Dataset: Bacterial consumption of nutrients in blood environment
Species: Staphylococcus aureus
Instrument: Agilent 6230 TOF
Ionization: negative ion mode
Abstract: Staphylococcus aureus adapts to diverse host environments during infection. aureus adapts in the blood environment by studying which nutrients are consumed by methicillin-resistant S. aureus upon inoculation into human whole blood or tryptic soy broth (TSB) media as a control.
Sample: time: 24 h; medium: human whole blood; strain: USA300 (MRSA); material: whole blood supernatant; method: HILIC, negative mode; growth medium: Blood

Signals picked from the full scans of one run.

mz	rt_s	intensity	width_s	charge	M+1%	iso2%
271.983	42	9.0e4	3	-	-	-
887.491	42	4.0e4	14	1	67	30
723.533	42	3.4e4	13	1	43	-
204.984	43	1.4e5	7	-	-	-
452.060	43	8.5e4	5	1	29	47
520.166	43	8.3e4	8	1	38	34
307.049	43	6.9e4	12	1	16	-
187.005	44	1.7e7	8	1	10	7
203.000	44	6.0e5	8	1	10	-
504.172	44	5.8e5	10	1	29	27
1108.009	44	5.0e5	11	1	29	13
245.047	44	2.3e5	5	1	14	-
397.002	44	2.2e5	7	1	18	-
362.966	44	1.5e5	10	1	20	23
199.005	44	1.4e5	7	1	10	-
244.906	44	1.4e5	7	1	13	91
490.156	44	1.4e5	10	1	28	21
647.340	44	9.7e4	13	1	43	16
220.942	44	9.4e4	7	1	10	-
213.014	44	7.1e4	7	-	-	-
412.979	44	5.3e4	7	1	22	25
215.004	44	4.8e4	7	-	-	-
107.049	44	4.5e4	7	-	-	-
273.006	44	4.4e4	11	-	-	-
1093.992	44	4.1e4	11	1	31	-
382.987	44	3.6e4	8	1	20	-
448.108	44	3.5e4	7	1	29	-
201.019	44	3.5e4	6	-	-	-
172.990	45	1.5e6	9	1	8	6
212.001	45	3.9e5	6	-	-	-
375.020	45	2.0e5	6	1	20	13
392.046	45	1.5e5	6	1	19	13
230.012	45	1.3e5	10	-	-	-
369.171	45	8.0e4	7	1	23	-
400.015	45	6.1e4	6	-	-	-
367.157	45	6.0e4	7	1	23	-
266.962	45	5.6e4	6	-	-	-
498.098	45	5.3e4	6	1	31	17
421.999	45	5.0e4	7	1	32	-
472.999	45	4.9e4	6	-	-	-
455.245	45	4.5e4	7	1	33	-
427.214	45	3.6e4	7	-	-	-
315.126	45	3.5e4	8	1	20	-
512.267	46	1.0e5	10	1	30	11
510.252	46	4.9e4	11	1	39	-
178.841	47	8.4e4	8	1	12	105
341.032	48	3.7e4	7	-	-	-
290.912	50	4.1e4	9	-	-	-
398.081	51	2.3e5	9	1	18	-
396.083	51	2.1e5	8	-	-	-
473.281	51	5.8e4	10	-	-	-
288.914	51	4.6e4	6	-	-	-
287.703	51	4.0e4	12	-	-	-
224.762	51	3.9e4	15	-	-	-
143.911	51	3.6e4	10	-	-	-
141.915	51	3.4e4	9	-	-	-
485.281	52	1.2e5	7	1	28	7
153.017	52	4.9e4	11	1	11	-
285.706	52	4.7e4	13	-	-	-
250.737	52	3.8e4	14	-	-	-
289.993	53	1.8e5	6	1	12	48
254.879	53	1.3e5	12	-	-	-
999.920	53	1.3e5	8	1	20	101
256.876	53	1.1e5	12	-	-	-
260.054	53	1.1e5	8	-	-	-
287.995	53	9.3e4	7	-	-	-
539.252	53	8.8e4	6	1	37	108
222.764	53	5.0e4	16	-	-	-
252.884	53	3.6e4	11	-	-	-
182.823	53	3.5e4	7	-	-	-
176.901	54	2.7e5	10	-	-	-
178.898	54	2.7e5	10	1	6	-
241.756	54	1.0e5	18	-	-	-
243.754	54	6.7e4	18	-	-	-
495.303	54	5.7e4	6	1	40	-
210.954	54	3.6e4	5	-	-	-
982.990	55	1.5e5	36	1	22	-
239.759	55	5.6e4	18	-	-	-
161.984	56	2.9e5	10	-	-	-
673.400	57	2.7e5	5	1	39	-
655.388	57	1.3e5	6	1	40	-
671.387	57	9.8e4	5	1	41	-
611.441	57	6.2e4	8	1	44	-
206.787	57	5.8e4	13	-	-	-
204.790	57	3.9e4	13	-	-	-
595.491	58	7.1e5	5	1	38	-
593.475	58	6.1e5	5	1	39	-
539.429	58	4.5e5	5	1	35	-
675.412	58	4.0e5	6	1	40	67
537.413	58	3.3e5	5	1	35	-
619.352	58	2.9e5	5	1	35	68
465.355	58	2.3e5	5	1	31	-
591.458	58	2.3e5	4	1	42	-
547.293	58	2.1e5	5	1	32	-
527.266	58	2.1e5	5	1	35	-
545.281	58	2.1e5	5	1	33	-
575.454	58	2.0e5	4	-	-	-
447.344	58	2.0e5	5	1	32	-
463.341	58	2.0e5	5	1	32	-
445.329	58	1.8e5	4	1	32	-
